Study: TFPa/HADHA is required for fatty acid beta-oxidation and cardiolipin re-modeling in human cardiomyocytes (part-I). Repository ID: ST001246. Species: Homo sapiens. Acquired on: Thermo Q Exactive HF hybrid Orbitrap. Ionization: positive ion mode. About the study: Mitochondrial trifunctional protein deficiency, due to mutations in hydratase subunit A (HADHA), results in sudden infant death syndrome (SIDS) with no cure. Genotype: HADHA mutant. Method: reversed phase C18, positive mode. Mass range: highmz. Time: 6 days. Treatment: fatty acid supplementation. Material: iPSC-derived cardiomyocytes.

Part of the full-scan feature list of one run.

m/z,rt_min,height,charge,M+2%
1963.347,5.06,9.1e4,-,-
1998.848,5.06,8.0e4,-,-
1627.574,5.06,7.6e4,-,-
1308.819,5.06,5.0e4,-,-
1330.804,5.06,4.4e4,-,-
1926.338,5.06,2.0e5,1,47
1554.559,5.06,1.8e5,1,-
1550.570,5.06,1.5e5,1,61
1949.337,5.06,1.3e5,2,-
1961.837,5.06,9.1e4,2,-
1982.361,5.06,8.7e4,-,-
1778.146,5.06,8.3e4,-,-
1562.577,5.06,8.1e4,-,-
1569.567,5.06,7.3e4,-,-
1914.829,5.06,5.5e4,2,-
1563.586,5.07,2.8e5,1,63
1942.357,5.07,1.7e5,-,-
1574.581,5.07,1.3e5,1,79
1525.315,5.07,9.7e4,-,-
1968.859,5.07,9.4e4,-,-
1538.570,5.07,9.1e4,-,-
1973.347,5.07,8.8e4,-,-
1912.838,5.07,8.8e4,2,-
1910.840,5.07,7.7e4,-,-
1909.343,5.07,7.7e4,1,-
1540.573,5.07,7.7e4,1,-
1543.577,5.07,6.8e4,-,-
1673.161,5.08,3.9e5,-,-
1476.119,5.08,3.5e5,-,-
1504.033,5.08,3.2e5,1,-
1937.840,5.08,3.0e5,1,-
1477.143,5.08,2.7e5,-,-
1637.100,5.08,2.4e5,-,-
1939.338,5.08,2.3e5,-,-
1935.357,5.08,2.3e5,1,-
1943.871,5.08,2.2e5,1,91
1958.347,5.08,2.1e5,1,88
1957.865,5.08,2.0e5,1,-
1539.591,5.08,1.9e5,-,-
1621.195,5.08,1.9e5,-,-
1922.351,5.08,1.8e5,-,-
1950.334,5.08,1.7e5,1,77
1931.864,5.08,1.7e5,-,-
1546.170,5.08,1.7e5,-,-
1954.844,5.08,1.6e5,1,-
1922.847,5.08,1.6e5,1,85
1955.364,5.08,1.5e5,2,-
1532.312,5.08,1.5e5,1,40
1548.601,5.08,1.5e5,-,-
1545.578,5.08,1.4e5,-,-
1968.346,5.08,1.3e5,-,-
1576.600,5.08,1.3e5,-,-
1963.859,5.08,1.3e5,-,-
1924.344,5.08,1.2e5,-,-
1978.850,5.08,1.2e5,-,-
1532.366,5.08,1.2e5,1,-
1964.363,5.08,1.1e5,-,-
1552.600,5.08,1.1e5,1,-
1918.340,5.08,1.1e5,-,-
1918.851,5.08,1.1e5,1,98
1980.365,5.08,1.0e5,-,-
1567.573,5.08,1.0e5,-,-
1460.118,5.08,9.7e4,-,-
1307.814,5.08,7.0e4,-,-
1970.862,5.08,1.2e5,1,75
1930.347,5.08,1.2e5,1,-
1570.621,5.08,1.1e5,-,-
1462.081,5.08,9.8e4,1,-
1966.348,5.08,9.7e4,2,-
1583.590,5.08,8.6e4,-,-
1921.344,5.08,8.4e4,-,-
1537.049,5.09,2.6e5,1,-
1572.604,5.09,2.5e5,1,-
1494.081,5.09,1.9e5,1,-
1432.035,5.09,1.5e5,1,-
1589.072,5.09,1.3e5,-,-
1569.271,5.09,1.2e5,-,-
1949.370,5.09,1.2e5,1,-
1586.606,5.09,1.1e5,-,-
1464.039,5.10,3.9e5,1,52
1523.082,5.10,3.3e5,-,-
1496.050,5.10,2.9e5,1,48
1503.137,5.10,2.3e5,-,-
1521.103,5.10,1.5e5,-,-
1964.885,5.10,1.4e5,-,-
1568.593,5.10,1.3e5,-,-
1976.335,5.10,1.1e5,1,-
1562.605,5.10,1.1e5,-,-
1981.356,5.10,1.0e5,-,-
1581.623,5.10,1.0e5,1,-
1980.876,5.10,9.4e4,-,-
1973.874,5.10,8.9e4,-,-
1975.861,5.10,8.6e4,-,-
1990.368,5.10,8.6e4,-,-
1983.342,5.10,8.5e4,1,-
1578.585,5.10,6.6e4,-,-
1638.102,5.11,2.3e5,1,-
1587.079,5.11,2.2e5,-,-
1681.135,5.11,1.7e5,1,69
1938.378,5.11,1.1e5,-,-
1588.596,5.11,1.0e5,-,-
1606.595,5.11,9.3e4,1,-
1982.851,5.11,8.8e4,-,-
1973.379,5.11,8.7e4,-,-
1994.363,5.11,8.1e4,-,-
1611.587,5.11,8.0e4,-,-
1604.575,5.11,7.4e4,-,-
1610.597,5.11,7.3e4,1,-
1994.862,5.11,6.9e4,-,-
1329.801,5.11,5.3e4,-,-
1717.115,5.11,3.7e4,-,-
1620.093,5.12,2.8e5,1,-
1703.133,5.12,2.8e5,1,-
1231.763,5.12,2.1e5,1,35
1614.580,5.12,5.7e4,-,-
1202.857,5.12,4.8e4,-,-
1530.050,5.13,2.7e5,1,-
1642.099,5.13,1.2e5,1,100
1672.070,5.13,7.3e4,-,-
1970.377,5.13,6.2e4,-,-
1998.371,5.13,5.9e4,-,-
1633.587,5.13,5.1e4,2,-
1490.055,5.14,3.7e5,1,59
1458.055,5.14,1.7e5,1,42
1866.260,5.14,8.5e4,1,75
1991.364,5.14,7.4e4,-,-
1604.589,5.14,6.8e4,-,-
1217.790,5.14,6.8e4,1,-
1601.591,5.14,6.0e4,-,-
1708.164,5.14,3.6e4,-,-
1440.042,5.14,3.6e4,-,-
1529.132,5.14,3.9e5,-,-
1610.065,5.14,2.2e5,1,-
1650.085,5.14,2.0e5,1,-
1729.148,5.14,1.7e5,-,-
1257.782,5.14,1.3e5,1,-
1731.156,5.14,9.6e4,-,-
1993.346,5.14,9.5e4,-,-
1996.388,5.14,7.7e4,-,-
1674.062,5.14,7.6e4,1,-
1689.133,5.14,7.2e4,-,-
1986.876,5.14,6.7e4,-,-
1215.867,5.14,6.5e4,-,-
1986.366,5.14,6.3e4,-,-
1637.596,5.14,5.7e4,-,-
1941.873,5.14,4.6e4,-,-
1237.324,5.14,4.2e4,-,-
1652.586,5.14,4.1e4,-,-
1859.264,5.14,4.1e4,-,-
1211.860,5.14,4.0e4,-,-
1648.614,5.14,3.3e4,-,-
1601.050,5.15,8.3e4,-,-
1983.871,5.15,7.8e4,2,-
1589.603,5.15,7.7e4,-,-
1981.871,5.15,7.2e4,-,-
1631.592,5.15,5.3e4,-,-
1944.860,5.15,4.7e4,-,-
1564.170,5.16,3.4e5,1,-
1506.053,5.16,3.0e5,1,-
1610.176,5.16,2.3e5,1,-
1539.059,5.16,2.1e5,1,-
1646.121,5.16,1.7e5,-,-
1547.114,5.16,1.5e5,-,-
1571.063,5.16,1.3e5,-,-
1279.784,5.16,1.1e5,1,-
1962.895,5.16,1.1e5,1,-
1995.875,5.16,9.9e4,1,66
1593.605,5.16,9.7e4,-,-
1597.594,5.16,9.5e4,-,-
1962.373,5.16,9.3e4,-,-
1979.873,5.16,8.8e4,-,-
1591.591,5.16,8.7e4,1,-
1565.608,5.16,8.4e4,-,-
1612.601,5.16,8.0e4,1,-
1680.124,5.16,7.8e4,-,-
1603.587,5.16,7.7e4,-,-
1668.116,5.16,7.6e4,1,-
1974.876,5.16,7.6e4,-,-
1605.590,5.16,7.3e4,-,-
1598.623,5.16,6.9e4,-,-
1624.592,5.16,6.8e4,1,89
1608.612,5.16,6.8e4,1,-
1947.879,5.16,6.7e4,-,-
1940.364,5.16,6.5e4,-,-
1957.389,5.16,6.4e4,-,-
1468.071,5.16,6.4e4,-,-
1991.868,5.16,6.2e4,-,-
1615.587,5.16,6.1e4,1,-
1958.368,5.16,6.0e4,-,-
1259.800,5.16,5.9e4,-,-
1643.586,5.16,5.6e4,-,-
1235.316,5.16,4.3e4,-,-
1645.593,5.16,4.2e4,1,-
1558.593,5.16,3.9e4,1,-
1616.152,5.17,2.4e5,1,-
1609.153,5.17,1.4e5,-,-
1580.601,5.17,1.0e5,-,-
1972.879,5.17,8.0e4,-,-
1595.582,5.17,7.6e4,-,-
1600.614,5.17,7.1e4,-,-
1968.375,5.17,6.9e4,1,-
1216.365,5.17,6.7e4,-,-
1959.879,5.17,6.3e4,-,-
1608.590,5.17,6.0e4,1,-
1671.121,5.17,5.9e4,-,-
1567.610,5.17,5.9e4,-,-
1993.848,5.17,5.7e4,-,-
1498.067,5.17,5.6e4,1,-
1203.862,5.17,5.6e4,2,-
1618.599,5.17,5.5e4,1,93
1628.596,5.17,5.2e4,1,-
1579.586,5.17,5.0e4,-,-
1640.591,5.17,4.5e4,-,-
1597.072,5.18,1.1e5,-,-
1630.600,5.19,4.7e4,-,-
1649.591,5.19,4.0e4,1,-
1675.589,5.19,3.5e4,-,-
1667.598,5.19,3.4e4,-,-
1685.093,5.20,8.1e4,1,89
1679.135,5.20,3.8e5,1,90
1663.116,5.20,3.8e5,1,73
1486.157,5.20,3.6e5,1,49
1677.097,5.20,2.9e5,1,-
1725.103,5.20,2.6e5,1,-
1485.136,5.20,2.4e5,-,-
1721.155,5.20,2.0e5,1,66
1747.089,5.20,9.5e4,1,87
1283.795,5.20,8.3e4,1,-
1690.129,5.20,7.9e4,1,-
1743.137,5.20,7.8e4,1,61
1717.121,5.20,7.2e4,1,-
1461.147,5.20,6.2e4,-,-
1729.145,5.21,3.9e5,1,43
1261.814,5.21,3.1e5,1,36
1670.214,5.21,2.3e5,1,54
1822.108,5.21,1.9e5,1,62
1695.139,5.21,1.7e5,1,63
1826.146,5.21,1.4e5,1,54
1661.140,5.21,1.3e5,1,-
1844.100,5.21,1.0e5,1,66
1612.201,5.21,9.7e4,1,-
1506.145,5.21,9.4e4,1,-
1751.111,5.21,7.3e4,1,-
1821.197,5.21,6.0e4,-,-
1654.216,5.22,3.0e5,1,53
1243.805,5.22,3.8e4,-,-
1566.197,5.23,4.1e5,1,-
1549.204,5.23,2.2e5,-,-
1647.204,5.23,1.9e5,-,-
1405.110,5.23,1.3e5,1,46
1617.226,5.23,6.7e4,-,-
1557.174,5.24,3.1e5,-,-
1551.222,5.24,3.0e5,-,-
1483.079,5.24,1.8e5,-,-
1551.116,5.24,1.5e5,-,-
1615.207,5.24,1.4e5,-,-
1496.112,5.25,4.0e5,-,-
1474.580,5.25,1.3e5,-,-
1514.071,5.25,1.0e5,-,-
1442.095,5.26,2.4e5,1,60
1631.217,5.26,1.9e5,-,-
1855.363,5.26,1.2e5,-,-
1448.254,5.27,3.6e5,-,-
1398.028,5.27,2.6e5,-,-
1440.042,5.27,1.4e5,-,-
1531.189,5.28,3.6e5,-,-
1556.090,5.28,3.3e5,1,-
1868.366,5.28,8.4e4,2,-
1495.589,5.30,2.3e5,1,-
1870.364,5.31,3.0e5,1,-
1409.072,5.31,1.0e5,-,-
1881.856,5.32,2.1e5,-,-
1898.870,5.32,1.1e5,-,-
1883.366,5.34,3.9e5,1,-
1424.043,5.34,3.2e5,1,-
1904.387,5.34,3.1e5,-,-
1436.091,5.34,2.9e5,-,-
1583.113,5.34,1.2e5,-,-
1521.659,5.39,3.9e5,-,-
1935.416,5.40,2.8e5,-,-
1507.145,5.40,2.9e5,-,-
1921.918,5.42,3.9e5,-,-
1924.436,5.42,3.9e5,-,-
1630.117,5.44,4.2e5,-,-
1955.436,5.44,3.5e5,2,-
1928.917,5.44,2.6e5,-,-
1476.077,5.45,3.6e5,-,-
1967.950,5.45,1.8e5,-,-
1947.914,5.46,3.4e5,-,-
1962.433,5.46,3.5e5,1,-
1967.443,5.46,3.3e5,-,-
1983.934,5.46,3.2e5,-,-
1949.924,5.46,3.1e5,1,-
1993.932,5.46,3.1e5,-,-
1951.410,5.46,2.8e5,1,-
1948.426,5.46,2.7e5,-,-
1608.207,5.46,2.5e5,-,-
1952.920,5.46,2.4e5,-,-
1950.441,5.46,2.4e5,-,-
1570.668,5.46,2.4e5,-,-
1973.421,5.46,2.4e5,-,-
1971.926,5.47,3.7e5,1,72
1583.677,5.47,3.4e5,2,-
1596.656,5.47,3.1e5,1,48
1976.437,5.47,3.1e5,-,-
1960.919,5.47,3.0e5,1,-
1975.949,5.47,2.7e5,-,-
1573.646,5.47,2.6e5,-,-
1485.090,5.47,2.4e5,-,-
1673.221,5.47,2.3e5,-,-
1980.423,5.47,2.3e5,2,-
1482.070,5.47,2.3e5,-,-
1585.658,5.47,2.3e5,-,-
1985.922,5.47,2.2e5,-,-
1201.375,5.47,2.0e5,-,-
1595.675,5.48,3.1e5,-,-
1987.928,5.48,1.7e5,-,-
1959.423,5.49,2.2e5,2,-
1590.131,5.49,1.6e5,-,-
1508.161,5.50,3.8e5,-,-
1500.074,5.50,3.6e5,-,-
1483.070,5.50,3.0e5,-,-
1672.222,5.50,2.9e5,-,-
1611.207,5.50,2.7e5,-,-
1572.645,5.50,2.6e5,-,-
1650.228,5.50,2.4e5,-,-
1966.402,5.50,2.2e5,-,-
1346.092,5.50,2.2e5,1,37
1984.407,5.50,1.9e5,-,-
1972.407,5.50,1.9e5,-,-
1964.906,5.50,1.8e5,-,-
1938.405,5.50,1.6e5,-,-
1443.050,5.50,1.6e5,-,-
1463.084,5.50,1.5e5,-,-
1576.630,5.50,1.4e5,1,95
1644.187,5.50,1.4e5,-,-
1932.911,5.50,1.3e5,-,-
1442.059,5.50,6.4e4,-,-
1545.100,5.51,3.9e5,-,-
1982.923,5.51,2.1e5,-,-
1574.651,5.51,2.1e5,-,-
1586.638,5.51,1.7e5,1,67
1201.878,5.51,1.6e5,-,-
1493.196,5.51,1.5e5,-,-
1563.633,5.51,1.4e5,-,-
1955.399,5.51,1.7e5,-,-
1942.415,5.51,1.6e5,-,-
1962.395,5.51,1.4e5,-,-
1567.623,5.51,1.3e5,-,-
1320.077,5.51,1.2e5,1,-
1975.406,5.51,1.1e5,-,-
1975.888,5.51,1.1e5,-,-
1936.895,5.52,1.3e5,1,-
1943.388,5.52,1.1e5,-,-
1985.414,5.52,9.9e4,-,-
1554.600,5.52,8.3e4,-,-
1633.126,5.52,7.4e4,-,-
1969.413,5.53,1.3e5,-,-
1921.890,5.53,8.9e4,-,-
1581.658,5.53,8.2e4,-,-
1935.399,5.54,1.8e5,1,-
1969.925,5.54,1.5e5,-,-
1948.407,5.54,1.5e5,-,-
1560.627,5.54,1.5e5,-,-
1914.884,5.54,1.4e5,-,-
1547.624,5.54,1.4e5,-,-
1946.908,5.54,1.2e5,-,-
1959.396,5.54,1.1e5,-,-
1491.061,5.54,9.4e4,-,-
1932.392,5.54,8.6e4,-,-
1582.619,5.54,8.4e4,-,-
1611.623,5.54,7.9e4,-,-
1973.897,5.54,7.8e4,-,-
1475.111,5.54,6.5e4,-,-
1418.050,5.54,6.4e4,-,-
1923.396,5.55,1.9e5,-,-
1551.629,5.55,1.9e5,1,-
1452.086,5.55,1.7e5,-,-
1925.891,5.55,1.5e5,-,-
1935.892,5.55,1.5e5,-,-
1628.189,5.55,9.6e4,1,-
1541.589,5.55,8.9e4,-,-
1635.138,5.55,8.1e4,-,-
1626.225,5.56,2.5e5,-,-
1586.210,5.56,2.1e5,-,-
1903.369,5.56,1.6e5,-,-
1526.610,5.56,1.5e5,1,-
1911.390,5.56,1.4e5,-,-
1938.887,5.56,1.2e5,1,-
1593.125,5.56,1.0e5,-,-
1885.867,5.56,9.5e4,1,-
1682.143,5.56,9.5e4,-,-
1466.057,5.56,1.5e5,1,-
1876.863,5.56,1.1e5,-,-
1632.230,5.56,9.5e4,-,-
1481.032,5.56,9.2e4,-,-
1550.603,5.56,8.6e4,-,-
1394.032,5.56,4.1e4,-,-
1631.111,5.57,1.3e5,1,-
1539.602,5.57,1.2e5,-,-
